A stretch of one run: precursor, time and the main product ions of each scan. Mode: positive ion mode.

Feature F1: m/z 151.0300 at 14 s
{"ms2": {"68.982": 0.05,"82.014": 0.10,"86.993": 0.10,"100.024": 0.43,"101.025": 0.06,"105.003": 0.19,"106.004": 0.03,"110.009": 0.17,"111.009": 0.03,"118.035": 0.10,"123.014": 0.03,"128.019": 1.00,"129.020": 0.16,"146.030": 0.12}}

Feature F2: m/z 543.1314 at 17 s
{"ms2": {"84.965": 0.01,"85.029": 0.01,"90.945": 0.01,"307.695": 0.01,"364.816": 0.01,"381.079": 0.06,"390.685": 0.01,"437.306": 0.01,"485.303": 0.20,"486.305": 0.07,"487.308": 0.01,"543.132": 1.00}}

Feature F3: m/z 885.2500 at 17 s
{"ms2": {"381.080": 1.00,"382.083": 0.11,"485.303": 0.04,"486.306": 0.01,"543.132": 0.31,"544.136": 0.06}}

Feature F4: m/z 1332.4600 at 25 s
{"ms2": {"85.029": 0.71,"91.039": 0.03,"97.028": 0.17,"109.029": 0.03,"127.039": 0.38,"145.050": 1.00,"146.053": 0.04,"163.060": 0.31,"325.113": 0.50,"326.117": 0.04,"447.350": 0.03,"778.449": 0.03,"840.861": 0.03,"1053.018": 0.03}}

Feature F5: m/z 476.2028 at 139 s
{"ms2": {"69.990": 0.40,"86.097": 1.00,"165.194": 0.53,"291.942": 0.58,"314.182": 0.64,"345.058": 0.59}}

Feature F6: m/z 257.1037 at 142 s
{"ms2": {"84.960": 0.57,"158.928": 0.24,"176.939": 0.29,"186.102": 0.30,"186.923": 0.09,"204.934": 0.28,"214.098": 0.14,"214.919": 0.10,"216.951": 0.07,"222.946": 0.08,"232.928": 0.89,"234.952": 0.08,"250.938": 0.47,"257.103": 1.00}}

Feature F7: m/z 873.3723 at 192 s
{"ms2": {"70.066": 0.06,"129.007": 0.07,"132.119": 0.06,"211.228": 0.06,"304.969": 0.06,"433.174": 1.00,"434.178": 0.15,"463.186": 0.75,"464.190": 0.12}}

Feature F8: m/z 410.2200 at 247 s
{"ms2": {"80.948": 0.05,"229.076": 0.17,"241.111": 0.03,"247.086": 0.04,"251.096": 0.03,"257.068": 0.03,"269.106": 0.19,"276.230": 0.03,"333.175": 0.12,"351.185": 0.06,"369.195": 1.00,"370.198": 0.19,"387.206": 0.68,"388.210": 0.09}}

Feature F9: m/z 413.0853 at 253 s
{"ms2": {"122.017": 0.05,"153.148": 0.04,"248.307": 0.05,"285.080": 0.25,"288.066": 0.08,"303.090": 1.00,"304.093": 0.10,"321.101": 0.31,"367.052": 0.81,"368.057": 0.18,"385.062": 0.22}}

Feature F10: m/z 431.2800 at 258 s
{"ms2": {"55.006": 0.03,"90.977": 0.15,"94.976": 0.03,"431.277": 1.00}}

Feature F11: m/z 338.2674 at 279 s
{"ms2": {"58.961": 0.04,"90.977": 0.03,"232.928": 0.17,"296.149": 0.05,"297.955": 0.03,"338.267": 1.00}}

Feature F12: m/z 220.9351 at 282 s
{"ms2": {"57.070": 0.03,"58.066": 0.03,"59.050": 0.03,"84.960": 0.02,"87.044": 0.04,"90.977": 1.00,"119.049": 0.03,"119.086": 0.02,"153.980": 0.02,"156.970": 0.02,"174.985": 0.02,"178.122": 0.04,"193.159": 0.02,"198.001": 0.02}}

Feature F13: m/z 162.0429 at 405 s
{"ms2": {"73.029": 0.04,"90.977": 0.12,"98.000": 0.04,"116.071": 0.03,"121.016": 0.67,"121.076": 0.02,"122.000": 0.04,"122.071": 0.09,"123.079": 0.03,"139.027": 0.71,"140.031": 0.01,"140.082": 0.05,"146.071": 0.02,"162.043": 1.00}}

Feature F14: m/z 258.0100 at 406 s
{"ms2": {"62.982": 0.03,"87.977": 1.00,"90.977": 0.18,"104.008": 0.67,"105.004": 0.10,"105.011": 0.03,"107.060": 0.04,"120.987": 0.03,"147.014": 0.14,"155.965": 0.03,"190.020": 0.20,"216.124": 0.03,"217.121": 0.03,"218.012": 0.03}}

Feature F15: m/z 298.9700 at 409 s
{"ms2": {"87.044": 0.02,"87.907": 0.02,"87.977": 0.14,"89.060": 0.10,"90.977": 0.46,"104.008": 0.13,"133.086": 0.07,"135.003": 0.02,"162.998": 1.00,"184.889": 0.12,"187.951": 0.02,"190.020": 0.09,"230.986": 0.09,"283.176": 0.08}}

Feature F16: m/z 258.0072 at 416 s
{"ms2": {"62.982": 0.01,"80.948": 0.02,"87.977": 1.00,"90.977": 0.11,"104.008": 0.71,"105.004": 0.10,"105.011": 0.02,"120.988": 0.02,"147.014": 0.18,"148.010": 0.02,"155.965": 0.02,"190.020": 0.23,"190.971": 0.01,"229.200": 0.01}}

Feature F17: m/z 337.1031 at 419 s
{"ms2": {"62.982": 0.05,"64.978": 0.26,"90.977": 1.00,"158.964": 0.67,"160.995": 0.06,"167.936": 0.06,"226.951": 0.22,"249.004": 0.06,"286.958": 0.06,"296.150": 0.06,"337.105": 0.67}}

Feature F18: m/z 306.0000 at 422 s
{"ms2": {"62.982": 0.03,"64.978": 0.13,"90.977": 0.46,"101.071": 0.04,"170.030": 1.00,"170.965": 0.05,"238.907": 0.02,"292.283": 0.03,"294.868": 0.02}}

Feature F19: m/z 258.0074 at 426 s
{"ms2": {"62.982": 0.02,"80.948": 0.08,"87.977": 1.00,"90.977": 0.14,"104.008": 0.79,"105.004": 0.08,"105.011": 0.01,"120.987": 0.06,"122.983": 0.01,"147.014": 0.16,"148.010": 0.04,"155.964": 0.04,"190.020": 0.24,"191.014": 0.01}}

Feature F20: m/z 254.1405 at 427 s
{"ms2": {"64.978": 0.02,"87.044": 0.04,"117.987": 0.03,"118.972": 0.17,"152.006": 0.02,"172.088": 0.05,"184.889": 0.13,"185.889": 0.03,"186.996": 0.03,"194.054": 0.03,"195.012": 0.04,"213.113": 0.04,"231.840": 0.02,"254.141": 1.00}}

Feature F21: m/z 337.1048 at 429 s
{"ms2": {"64.978": 0.15,"74.928": 0.03,"90.977": 1.00,"132.987": 0.05,"158.964": 0.51,"184.890": 0.06,"226.952": 0.39,"269.000": 0.05,"282.923": 0.03,"304.921": 0.04,"337.104": 0.48}}

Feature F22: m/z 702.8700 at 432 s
{"ms2": {"64.978": 0.08,"90.977": 0.46,"155.959": 0.04,"158.964": 0.54,"162.998": 0.06,"226.952": 1.00,"264.252": 0.04,"348.248": 0.04,"362.925": 0.09,"696.359": 0.04}}

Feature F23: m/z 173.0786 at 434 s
{"ms2": {"59.061": 0.04,"60.045": 0.02,"72.045": 0.03,"85.076": 0.02,"90.977": 0.04,"101.071": 0.03,"113.034": 0.02,"113.071": 0.04,"130.061": 1.00,"131.066": 0.06,"131.081": 0.09,"133.076": 0.03,"157.076": 0.01,"173.079": 0.42}}

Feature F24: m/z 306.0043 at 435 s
{"ms2": {"59.061": 0.02,"62.982": 0.01,"64.978": 0.11,"80.948": 0.02,"90.977": 0.27,"101.071": 0.03,"170.030": 1.00,"170.964": 0.03,"216.977": 0.01,"219.173": 0.02}}

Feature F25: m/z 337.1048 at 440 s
{"ms2": {"64.978": 0.11,"90.977": 1.00,"132.987": 0.10,"148.976": 0.02,"158.964": 0.51,"182.177": 0.03,"226.952": 0.36,"246.721": 0.03,"288.340": 0.03,"296.150": 0.04,"316.253": 0.03,"337.104": 0.38}}

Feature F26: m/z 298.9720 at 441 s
{"ms2": {"64.978": 0.01,"87.977": 0.09,"89.060": 0.03,"90.977": 0.37,"95.010": 0.02,"104.008": 0.04,"133.086": 0.01,"135.003": 0.03,"162.998": 1.00,"164.001": 0.05,"184.889": 0.13,"190.020": 0.06,"230.985": 0.07,"283.175": 0.01}}

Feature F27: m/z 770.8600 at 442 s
{"ms2": {"90.977": 0.49,"158.965": 0.51,"162.998": 0.08,"184.951": 0.05,"226.951": 1.00,"249.737": 0.05,"294.939": 0.05,"315.207": 0.05,"322.833": 0.07,"362.928": 0.10}}

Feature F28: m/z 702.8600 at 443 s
{"ms2": {"51.916": 0.02,"52.994": 0.02,"58.917": 0.01,"87.044": 0.02,"90.977": 0.44,"138.981": 0.02,"158.964": 0.41,"162.998": 0.03,"191.796": 0.02,"226.952": 1.00,"362.927": 0.17,"490.739": 0.02}}

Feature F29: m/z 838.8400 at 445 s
{"ms2": {"64.978": 0.05,"87.044": 0.08,"90.977": 0.33,"112.021": 0.06,"158.964": 0.41,"226.952": 1.00,"255.163": 0.06,"362.930": 0.13,"403.212": 0.06,"430.914": 0.09,"441.426": 0.07,"467.539": 0.06,"726.114": 0.06}}

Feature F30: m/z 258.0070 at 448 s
{"ms2": {"62.982": 0.02,"80.948": 0.09,"87.977": 1.00,"90.977": 0.10,"104.008": 0.73,"105.004": 0.08,"120.987": 0.05,"122.983": 0.04,"147.014": 0.19,"148.009": 0.01,"155.964": 0.05,"190.020": 0.28,"191.014": 0.02,"216.124": 0.01}}

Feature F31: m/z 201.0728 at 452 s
{"ms2": {"59.061": 0.01,"90.977": 1.00,"119.018": 0.02,"120.056": 0.01,"158.964": 0.01,"159.092": 0.01,"160.087": 0.03,"161.017": 0.01,"161.069": 0.04,"161.095": 0.02,"161.107": 0.02,"184.045": 0.07,"201.073": 0.18}}

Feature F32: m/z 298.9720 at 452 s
{"ms2": {"87.977": 0.08,"89.060": 0.03,"90.977": 0.37,"95.010": 0.01,"104.008": 0.05,"135.003": 0.03,"162.998": 1.00,"164.002": 0.04,"184.889": 0.10,"185.889": 0.01,"190.020": 0.04,"230.985": 0.08,"283.175": 0.03}}

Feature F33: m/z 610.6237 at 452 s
{"ms2": {"91.057": 0.12,"170.030": 0.07,"281.295": 0.38,"282.278": 1.00,"283.283": 0.19,"299.306": 0.38,"309.326": 0.36,"310.309": 0.95,"311.314": 0.21,"327.338": 0.31,"328.337": 0.05,"355.071": 0.07,"565.568": 0.34,"566.568": 0.11}}

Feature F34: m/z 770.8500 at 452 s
{"ms2": {"90.977": 0.45,"122.057": 0.03,"158.964": 0.44,"162.999": 0.04,"164.114": 0.03,"226.952": 1.00,"227.209": 0.04,"268.071": 0.03,"338.751": 0.03,"362.930": 0.13,"373.874": 0.04,"430.915": 0.05,"460.375": 0.04}}

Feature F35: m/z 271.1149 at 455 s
{"ms2": {"64.978": 0.03,"90.977": 0.09,"124.087": 0.03,"133.982": 0.03,"135.003": 0.55,"148.087": 0.06,"149.071": 0.03,"162.998": 0.31,"184.889": 0.06,"213.114": 0.02,"225.110": 0.03,"230.141": 0.32,"231.123": 0.16,"271.115": 1.00}}

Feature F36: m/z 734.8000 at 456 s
{"ms2": {"52.976": 0.04,"90.977": 0.44,"136.085": 0.04,"158.964": 0.59,"226.952": 1.00,"362.183": 0.04,"362.927": 0.06,"508.521": 0.05,"645.386": 0.05}}

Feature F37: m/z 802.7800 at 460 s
{"ms2": {"90.977": 0.55,"158.964": 0.66,"226.952": 1.00,"241.072": 0.03,"246.205": 0.03,"294.940": 0.04,"362.928": 0.15,"674.164": 0.04}}

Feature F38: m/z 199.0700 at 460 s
{"ms2": {"59.061": 0.06,"60.045": 0.02,"62.982": 0.03,"74.097": 0.05,"83.086": 0.03,"90.977": 1.00,"97.076": 0.02,"98.060": 0.03,"100.076": 0.03,"117.021": 0.06,"139.087": 0.03,"156.175": 0.03,"158.154": 0.02,"182.048": 0.20}}

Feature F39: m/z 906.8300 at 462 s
{"ms2": {"90.977": 0.37,"158.964": 0.50,"226.952": 1.00,"227.956": 0.03,"294.940": 0.03,"362.927": 0.15,"430.914": 0.11}}

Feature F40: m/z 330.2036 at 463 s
{"ms2": {"83.061": 0.08,"124.087": 0.76,"125.091": 0.05,"148.087": 0.13,"165.114": 0.66,"166.098": 0.17,"166.117": 0.05,"207.124": 1.00,"208.127": 0.11,"226.878": 0.07,"230.141": 0.06,"244.889": 0.05,"266.873": 0.10,"284.884": 0.07}}

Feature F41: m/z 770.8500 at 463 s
{"ms2": {"64.978": 0.10,"90.977": 0.39,"107.138": 0.04,"110.949": 0.04,"158.964": 0.48,"226.952": 1.00,"362.927": 0.19,"430.918": 0.07,"586.577": 0.05}}

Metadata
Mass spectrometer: Q Exactive
Preparation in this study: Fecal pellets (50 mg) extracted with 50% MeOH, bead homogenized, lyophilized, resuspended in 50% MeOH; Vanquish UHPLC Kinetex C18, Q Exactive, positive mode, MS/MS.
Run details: material: food; run type: medium control; treatment: control diet
Title: ONR RatStudy
